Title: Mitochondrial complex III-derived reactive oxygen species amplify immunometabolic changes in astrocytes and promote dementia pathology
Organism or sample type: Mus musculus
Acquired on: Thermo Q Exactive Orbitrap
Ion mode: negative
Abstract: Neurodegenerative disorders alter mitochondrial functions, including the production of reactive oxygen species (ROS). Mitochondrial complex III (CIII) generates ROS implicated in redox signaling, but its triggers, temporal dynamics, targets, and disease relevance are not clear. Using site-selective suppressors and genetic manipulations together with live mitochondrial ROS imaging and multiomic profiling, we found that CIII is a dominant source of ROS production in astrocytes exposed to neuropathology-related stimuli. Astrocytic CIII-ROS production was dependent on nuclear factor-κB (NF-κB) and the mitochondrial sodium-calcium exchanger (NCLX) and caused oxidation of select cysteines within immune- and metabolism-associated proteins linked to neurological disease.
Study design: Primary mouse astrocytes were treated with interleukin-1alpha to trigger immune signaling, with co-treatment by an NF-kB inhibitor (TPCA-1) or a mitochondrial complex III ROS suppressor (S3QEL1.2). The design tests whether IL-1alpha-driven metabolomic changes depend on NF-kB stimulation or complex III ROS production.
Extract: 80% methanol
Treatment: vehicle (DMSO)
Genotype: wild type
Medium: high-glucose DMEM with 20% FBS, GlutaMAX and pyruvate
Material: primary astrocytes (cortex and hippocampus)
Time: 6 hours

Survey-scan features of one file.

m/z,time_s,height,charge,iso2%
112.999,407,5.6e5,-,-
87.009,412,6.0e6,1,1
87.009,415,5.8e6,1,1
146.966,415,5.0e5,-,-
130.082,415,4.8e5,1,-
130.087,417,7.8e7,1,-
131.090,417,5.3e6,1,1
116.928,423,5.9e5,-,-
218.103,429,9.9e6,1,1
281.098,431,4.8e5,1,-
155.001,432,7.4e5,-,-
354.101,438,6.0e5,1,-
196.072,438,4.6e5,1,10
272.099,439,1.7e6,-,-
130.082,439,4.9e5,1,-
130.051,440,5.3e5,1,-
212.090,442,1.1e6,1,-
112.999,443,5.8e5,-,-
166.018,448,1.5e6,1,5
144.066,448,4.9e5,1,-
181.071,449,4.9e5,1,-
326.124,457,9.2e5,1,2
181.050,457,7.8e5,1,-
103.040,459,5.2e5,1,-
203.082,462,7.1e6,1,1
148.044,465,8.7e6,1,4
290.055,465,8.2e5,1,17
230.046,465,7.5e5,1,-
89.024,467,1.5e6,-,-
292.140,467,9.7e5,1,2
155.001,469,8.2e5,-,-
243.062,473,8.0e5,1,-
187.042,480,1.0e7,1,1
186.045,480,2.6e6,1,28
171.015,480,5.8e5,1,16
89.024,482,7.7e7,1,1
231.036,482,1.8e6,1,15
171.027,482,7.6e5,1,-
261.046,482,7.5e5,1,18
89.024,484,7.7e7,1,1
116.928,488,6.8e5,-,-
112.999,490,5.7e5,-,-
198.074,493,7.6e5,1,-
116.072,498,2.8e7,1,-
258.083,498,1.3e6,1,14
130.087,499,1.3e6,-,-
114.056,500,2.7e6,1,1
151.026,500,5.9e5,-,-
151.061,508,9.9e5,1,-
128.035,509,3.8e6,1,1
146.966,509,1.9e6,-,-
202.026,513,1.7e6,-,-
89.024,514,6.8e6,-,-
112.999,515,5.6e5,-,-
151.026,516,3.7e6,1,-
343.036,519,9.1e5,-,-
187.010,523,8.5e5,1,14
113.024,528,6.8e5,-,-
187.072,528,5.8e5,1,-
113.024,533,1.5e6,1,-
201.025,535,1.6e7,-,-
222.134,535,6.5e6,1,1
343.187,535,1.2e6,1,-
143.035,535,1.0e6,-,-
130.087,535,9.0e5,-,-
101.024,535,8.7e5,-,-
281.107,535,6.7e5,1,-
112.999,535,6.3e5,-,-
278.124,535,4.6e5,1,-
367.104,536,1.4e7,1,3
179.056,536,7.1e6,1,1
89.024,536,6.5e6,-,-
146.046,536,5.0e6,1,1
366.108,536,3.7e6,-,-
360.129,536,2.4e6,1,3
203.023,536,2.2e6,1,2
113.024,536,1.7e6,1,-
161.045,536,1.3e6,1,9
326.109,536,1.1e6,1,-
71.014,536,6.7e5,-,-
131.035,536,4.9e5,1,-
180.066,537,1.6e7,-,-
262.069,537,7.8e5,1,-
321.067,537,5.3e5,1,16
215.032,540,4.5e6,1,33
242.051,540,3.2e6,1,2
322.078,541,7.3e5,-,-
89.024,543,4.7e6,-,-
283.028,543,1.4e6,-,-
126.905,545,6.4e5,-,-
124.991,546,9.3e5,-,-
189.040,547,1.1e6,1,-
194.906,552,5.9e5,-,-
157.036,553,3.4e6,1,1
217.048,556,1.3e6,1,36
369.120,557,1.5e6,1,-
440.113,557,4.7e5,-,-
358.110,558,1.4e6,1,-
112.999,558,6.1e5,-,-
181.071,561,1.1e7,1,1
